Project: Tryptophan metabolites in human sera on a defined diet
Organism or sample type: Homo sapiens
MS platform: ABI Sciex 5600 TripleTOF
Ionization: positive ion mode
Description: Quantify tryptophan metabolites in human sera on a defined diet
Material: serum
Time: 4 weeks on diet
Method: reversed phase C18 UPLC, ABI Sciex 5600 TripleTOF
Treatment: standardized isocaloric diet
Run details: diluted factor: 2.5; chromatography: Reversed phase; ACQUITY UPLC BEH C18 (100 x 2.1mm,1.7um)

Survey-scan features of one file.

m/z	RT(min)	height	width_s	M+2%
126.977	5.71	3.7e2	30	-
335.166	5.71	3.2e2	9	-
170.104	5.71	2.3e2	9	-
313.181	5.71	1.8e2	23	-
102.962	5.71	1.8e2	14	-
209.141	5.71	1.7e2	9	-
143.095	5.71	1.6e2	16	-
138.071	5.71	1.4e2	14	-
163.129	5.71	1.3e2	16	-
273.198	5.71	1.3e2	21	-
185.137	5.71	1.2e2	11	-
85.947	5.71	1.2e2	14	-
197.103	5.71	1.0e2	23	-
217.885	5.71	1.0e2	32	-
135.939	5.71	9.6e1	18	-
154.982	5.71	9.2e1	60	-
150.091	5.71	9.0e1	14	-
181.950	5.71	8.8e1	39	-
133.040	5.71	8.5e1	30	-
253.211	5.71	8.2e1	23	-
179.088	5.71	8.1e1	7	-
115.950	5.71	7.9e1	80	-
151.938	5.71	7.4e1	28	-
131.942	5.71	6.9e1	16	-
186.132	5.71	5.9e1	14	-
108.053	5.71	5.9e1	14	-
71.934	5.75	2.7e2	299	-
72.942	5.75	2.5e2	37	-
61.011	5.75	1.2e2	90	-
127.124	5.75	9.5e1	11	-
64.002	5.75	7.4e1	14	-
97.972	5.79	4.6e2	18	-
199.116	5.79	3.2e2	16	-
139.125	5.79	2.7e2	11	-
275.926	5.79	2.6e2	16	-
196.120	5.79	2.6e2	14	-
90.515	5.79	2.0e2	23	-
99.053	5.79	1.9e2	9	-
150.141	5.79	1.7e2	14	-
174.130	5.79	1.7e2	9	-
124.098	5.79	1.6e2	21	-
124.051	5.79	1.6e2	11	-
135.056	5.79	1.5e2	21	-
147.128	5.79	1.3e2	18	-
94.073	5.79	1.2e2	23	-
87.950	5.79	1.2e2	30	-
122.092	5.79	9.4e1	30	-
158.170	5.79	8.9e1	57	-
109.074	5.79	8.8e1	25	-
392.336	5.79	8.4e1	23	-
207.129	5.79	8.1e1	23	-
84.951	5.79	6.5e1	23	-
96.669	5.79	5.6e1	18	-
352.355	5.83	4.9e2	51	-
259.182	5.83	2.9e2	14	-
237.197	5.83	1.1e2	34	-
100.941	5.83	7.6e1	51	-
91.513	5.83	7.1e1	18	-
136.126	5.83	6.0e1	18	-
257.204	5.83	5.6e1	21	-
72.085	5.83	5.2e1	48	-
230.128	5.83	4.6e1	14	-
151.090	5.87	5.7e2	7	-
126.974	5.87	3.6e2	18	-
123.091	5.87	2.5e2	9	-
129.080	5.87	2.3e2	16	-
196.935	5.87	2.2e2	12	-
181.102	5.87	2.1e2	9	-
113.118	5.87	2.1e2	12	-
138.000	5.87	1.5e2	18	-
133.941	5.87	1.5e2	16	-
101.949	5.87	1.5e2	18	-
191.956	5.87	1.4e2	18	-
75.950	5.87	1.1e2	21	-
116.080	5.87	1.1e2	30	-
142.099	5.87	1.1e2	9	-
108.970	5.87	1.0e2	25	-
147.059	5.87	4.7e1	14	-
333.229	5.91	6.9e2	9	-
183.121	5.91	5.0e2	23	-
303.920	5.91	8.8e1	37	-
121.039	5.91	7.5e1	11	-
132.016	5.91	6.7e1	34	-
132.977	5.91	6.1e1	30	-
131.129	5.91	5.2e1	41	-
74.942	5.91	4.7e1	46	-
261.162	5.94	1.1e2	18	-
225.988	5.94	9.8e1	9	-
166.104	5.98	5.3e2	9	-
137.072	5.98	2.8e2	9	-
194.104	5.98	1.9e2	14	-
218.132	5.98	7.5e1	32	-
131.962	5.98	4.5e1	18	-
353.360	6.02	4.6e2	9	-
213.149	6.02	3.4e2	11	-
127.051	6.02	3.0e2	9	-
186.132	6.02	2.4e2	9	-
142.980	6.02	2.4e2	32	-
258.914	6.02	2.3e2	14	-
193.142	6.02	2.0e2	32	-
162.013	6.02	1.6e2	11	-
111.091	6.02	1.6e2	16	-
169.140	6.02	1.6e2	16	-
116.985	6.02	1.4e2	32	-
223.090	6.02	1.2e2	11	-
115.096	6.02	1.1e2	18	-
174.130	6.02	1.0e2	14	-
113.070	6.02	1.0e2	28	-
135.130	6.02	9.5e1	18	-
218.952	6.02	8.4e1	41	-
191.091	6.02	6.5e1	14	-
82.019	6.02	6.4e1	101	-
212.150	6.06	6.3e2	9	-
178.141	6.06	5.7e1	28	-
144.974	6.06	5.3e1	21	-
255.151	6.10	4.8e2	14	-
179.126	6.10	3.8e2	9	-
215.150	6.10	2.6e2	9	-
151.091	6.10	2.3e2	9	-
67.058	6.10	1.6e2	18	-
151.127	6.10	1.6e2	9	-
193.941	6.10	9.4e1	14	-
184.116	6.10	5.0e1	18	-
218.891	6.10	4.6e1	18	-
225.070	6.14	3.9e2	14	-
137.109	6.14	2.9e2	14	-
223.155	6.14	2.6e2	12	-
127.123	6.14	2.2e2	7	-
119.097	6.14	2.0e2	18	-
279.195	6.14	8.6e1	9	-
186.241	6.17	7.4e2	9	-
125.071	6.17	5.1e2	12	-
97.073	6.17	1.2e2	21	-
185.004	6.17	8.6e1	55	-
201.031	6.17	7.4e1	23	-
178.105	6.21	4.9e2	7	-
139.089	6.25	2.7e2	16	-
125.107	6.25	2.5e2	11	-
211.128	6.25	1.5e2	16	-
143.120	6.25	1.1e2	21	-
181.142	6.25	8.1e1	23	-
215.995	6.25	7.6e1	18	-
195.122	6.25	5.9e1	21	-
241.171	6.29	4.0e2	14	-
377.259	6.29	2.3e2	16	-
171.119	6.29	2.1e2	34	-
188.032	6.29	6.8e1	11	-
271.295	6.29	6.5e1	16	-
258.127	6.29	5.6e1	30	-
217.130	6.37	5.1e2	37	-
61.043	6.37	3.1e2	34	-
218.048	6.37	2.6e2	25	-
281.228	6.37	1.1e2	21	-
144.079	6.37	8.0e1	34	-
253.134	6.37	6.9e1	21	-
168.121	6.37	5.7e1	18	-
188.090	6.40	5.8e2	11	-
130.077	6.40	5.0e2	9	-
153.038	6.40	4.1e2	9	-
141.001	6.40	3.6e2	11	-
163.093	6.40	3.3e2	21	-
156.982	6.40	2.8e2	23	-
185.111	6.40	2.6e2	21	-
198.097	6.40	2.0e2	14	-
209.141	6.40	2.0e2	14	-
234.118	6.40	1.9e2	48	-
261.159	6.40	1.9e2	25	-
125.998	6.40	1.1e2	28	-
243.150	6.40	1.1e2	7	-
111.973	6.40	1.1e2	53	-
116.080	6.40	1.0e2	18	-
81.944	6.40	9.9e1	25	-
219.126	6.40	9.7e1	21	-
113.070	6.40	9.3e1	37	-
138.995	6.40	8.6e1	25	-
131.130	6.40	7.5e1	55	-
128.120	6.40	6.6e1	39	-
179.126	6.44	4.7e2	9	-
151.127	6.44	3.8e2	14	-
215.151	6.44	3.3e2	18	-
327.117	6.44	2.0e2	16	-
138.069	6.44	1.3e2	18	-
265.135	6.44	8.6e1	34	-
135.092	6.44	7.3e1	37	-
413.319	6.44	7.1e1	34	-
367.342	6.48	1.9e2	14	-
267.152	6.48	1.5e2	25	-
221.141	6.48	1.3e2	34	-
235.125	6.48	1.3e2	18	-
217.886	6.48	1.3e2	11	-
225.141	6.48	1.1e2	14	-
225.282	6.48	9.4e1	34	-
153.069	6.48	9.0e1	23	-
200.151	6.48	8.8e1	14	-
132.015	6.48	8.0e1	32	-
129.983	6.48	8.0e1	30	-
115.098	6.48	7.2e1	28	-
218.891	6.48	7.2e1	16	-
104.079	6.48	7.1e1	51	-
143.095	6.48	7.1e1	18	-
121.039	6.48	6.5e1	21	-
139.053	6.48	6.4e1	18	-
195.933	6.52	4.2e2	41	-
126.975	6.52	4.0e2	55	-
335.166	6.52	3.3e2	39	-
153.106	6.52	3.2e2	14	-
258.917	6.52	1.4e2	21	-
225.985	6.52	1.2e2	16	-
180.119	6.52	1.0e2	14	-
358.245	6.52	9.9e1	25	-
154.106	6.52	9.8e1	18	-
295.186	6.52	8.3e1	18	-
56.015	6.52	7.6e1	60	-
102.963	6.52	6.0e1	16	-
107.058	6.52	5.6e1	21	-
171.014	6.56	6.4e2	9	-
87.050	6.56	5.4e2	9	-
236.194	6.56	5.4e2	37	-
236.966	6.56	3.5e2	28	-
383.344	6.56	2.5e2	14	-
301.179	6.56	2.5e2	9	-
140.081	6.56	2.0e2	18	-
167.123	6.56	1.9e2	34	-
193.105	6.56	1.8e2	37	-
221.177	6.56	1.7e2	14	-
279.191	6.56	1.4e2	14	-
215.147	6.56	1.3e2	25	-
140.001	6.56	1.2e2	34	-
218.130	6.56	1.2e2	14	-
270.308	6.56	1.1e2	23	-
224.094	6.56	1.0e2	30	-
234.006	6.56	8.9e1	14	-
239.266	6.56	8.7e1	18	-
123.127	6.56	8.7e1	18	-
107.094	6.56	8.2e1	41	-
131.962	6.56	6.6e1	30	-
124.051	6.56	6.3e1	46	-
177.074	6.60	9.0e1	39	-
269.169	6.60	6.6e1	41	-
160.978	6.60	6.1e1	18	-
181.952	6.60	5.8e1	23	-
84.952	6.60	5.5e1	28	-
147.058	6.60	5.2e1	25	-
125.107	6.63	2.2e2	11	-
110.070	6.63	1.8e2	41	-
262.886	6.63	1.8e2	16	-
128.982	6.63	1.6e2	57	-
101.067	6.63	1.4e2	9	-
98.068	6.63	1.4e2	21	-
210.135	6.63	1.4e2	28	-
253.140	6.63	9.7e1	21	-
223.933	6.63	9.2e1	16	-
143.120	6.63	8.8e1	16	-
96.052	6.63	8.4e1	30	-
163.128	6.63	7.7e1	18	-
144.998	6.63	6.9e1	18	-
111.125	6.63	6.0e1	18	-
165.074	6.67	1.0e2	18	-
172.116	6.67	1.0e2	37	-
251.154	6.67	8.1e1	23	-
203.073	6.71	1.3e2	25	-
137.073	6.75	5.6e2	12	-
347.247	6.75	4.5e2	18	-
146.074	6.75	4.3e2	14	-
109.075	6.75	1.8e2	21	-
188.071	6.75	1.8e2	14	-
325.264	6.75	1.5e2	14	-
97.962	6.75	1.5e2	18	-
111.054	6.75	1.5e2	14	-
127.087	6.75	1.2e2	14	-
327.116	6.75	1.0e2	16	-
160.113	6.75	9.5e1	14	-
114.068	6.75	7.1e1	37	-
139.976	6.75	4.5e1	32	-
95.056	6.75	3.9e1	18	-
158.133	6.79	7.1e2	7	-
175.053	6.79	5.6e2	9	-
137.109	6.79	3.6e2	18	-
313.182	6.79	3.6e2	14	-
140.014	6.79	2.3e2	9	-
183.121	6.79	2.2e2	37	-
260.065	6.79	2.0e2	14	-
170.115	6.79	2.0e2	9	-
99.957	6.79	1.8e2	16	-
253.172	6.79	1.6e2	23	-
158.018	6.79	1.5e2	44	-
185.113	6.79	1.5e2	9	-
94.073	6.79	1.4e2	21	-
119.969	6.79	1.4e2	14	-
132.078	6.79	1.4e2	41	-
113.045	6.79	1.3e2	23	-
91.512	6.79	1.3e2	39	-
192.970	6.79	1.2e2	11	-
125.978	6.79	1.2e2	12	-
103.965	6.79	9.6e1	55	-
154.103	6.79	9.4e1	28	-
193.939	6.79	8.7e1	44	-
135.939	6.79	6.6e1	32	-
121.112	6.86	7.4e2	9	-
167.125	6.86	4.7e2	14	-
155.122	6.86	3.3e2	14	-
123.066	6.86	2.9e2	48	-
91.062	6.86	2.5e2	16	-
371.145	6.86	1.7e2	14	-
239.153	6.86	1.7e2	25	-
102.100	6.86	1.3e2	23	-
90.954	6.86	1.3e2	16	-
271.183	6.86	1.2e2	14	-
188.089	6.86	1.2e2	9	-
305.192	6.86	1.2e2	18	-
195.124	6.86	1.1e2	28	-
191.127	6.86	1.1e2	21	-
128.083	6.86	9.9e1	90	-
207.123	6.86	9.8e1	25	-
277.135	6.86	9.0e1	32	-
141.082	6.86	8.0e1	16	-
255.152	6.86	7.6e1	16	-
223.157	6.86	7.1e1	25	-
75.951	6.86	5.3e1	51	-
267.152	6.90	5.0e2	9	-
97.974	6.90	4.0e2	23	-
227.154	6.90	2.6e2	21	-
285.164	6.90	2.1e2	18	-
119.097	6.90	1.9e2	14	-
243.912	6.90	1.8e2	51	-
249.139	6.90	1.3e2	18	-
138.993	6.90	1.2e2	80	-
258.916	6.90	1.0e2	37	-
170.135	6.90	8.2e1	37	-
97.073	6.90	6.0e1	18	-
108.053	6.90	5.6e1	41	-
114.064	6.90	4.0e1	23	-
190.954	6.94	3.6e2	14	-
251.214	6.94	2.1e2	14	-
101.972	6.94	1.6e2	11	-
175.995	6.94	1.5e2	51	-
209.964	6.94	1.4e2	11	-
171.097	6.94	1.3e2	30	-
182.102	6.94	1.3e2	21	-
112.085	6.94	1.1e2	9	-
116.986	6.94	1.1e2	25	-
104.017	6.94	9.7e1	51	-
303.920	6.94	8.3e1	14	-
200.095	6.94	8.3e1	39	-
143.946	6.94	7.9e1	11	-
144.010	6.94	6.6e1	18	-
75.049	6.94	4.8e1	37	-
157.101	6.98	1.1e2	16	-
247.921	6.98	6.0e1	23	-
132.974	6.98	5.9e1	55	-
64.002	6.98	4.8e1	32	-
185.946	6.98	4.5e1	25	-
88.083	6.98	3.6e1	18	-
91.020	7.02	1.1e2	21	-
149.059	7.06	1.6e2	11	-
118.950	7.09	1.2e2	16	-
74.943	7.09	5.9e1	32	-
153.142	7.13	2.8e2	9	-
135.129	7.13	1.4e2	18	-
148.107	7.13	9.0e1	18	-
202.129	7.13	7.3e1	37	-
165.074	7.13	5.9e1	16	-
229.166	7.17	3.0e2	14	-
386.321	7.17	2.5e2	14	-
369.295	7.17	2.4e2	12	-
199.115	7.17	2.1e2	23	-
235.019	7.17	2.0e2	12	-
371.148	7.17	1.8e2	7	-
235.126	7.17	1.4e2	18	-
138.001	7.17	1.4e2	11	-
314.195	7.17	1.4e2	18	-
172.008	7.17	1.3e2	12	-
210.065	7.17	1.2e2	7	-
279.155	7.17	1.1e2	28	-
178.142	7.17	1.1e2	37	-
213.133	7.17	1.1e2	14	-
336.170	7.17	9.6e1	30	-
113.069	7.17	5.2e1	34	-
319.168	7.21	4.0e2	9	-
132.056	7.29	3.0e2	7	-
167.124	7.29	1.4e2	9	-
234.009	7.29	1.3e2	25	-
68.998	7.29	6.5e1	71	-
225.284	7.29	5.3e1	16	-
79.005	7.29	5.1e1	64	-
128.962	7.32	5.6e2	21	-
237.137	7.32	2.9e2	11	-
97.975	7.32	2.8e2	11	-
241.279	7.32	2.7e2	16	-
313.180	7.32	2.0e2	14	-
239.265	7.32	2.0e2	14	-
191.127	7.32	1.7e2	11	-
122.976	7.32	1.7e2	21	-
110.017	7.32	1.7e2	9	-
101.948	7.32	1.6e2	9	-
187.080	7.32	1.6e2	62	-
146.073	7.32	1.6e2	11	-
100.083	7.32	1.5e2	11	-
275.920	7.32	1.4e2	11	-
171.166	7.32	1.1e2	21	-
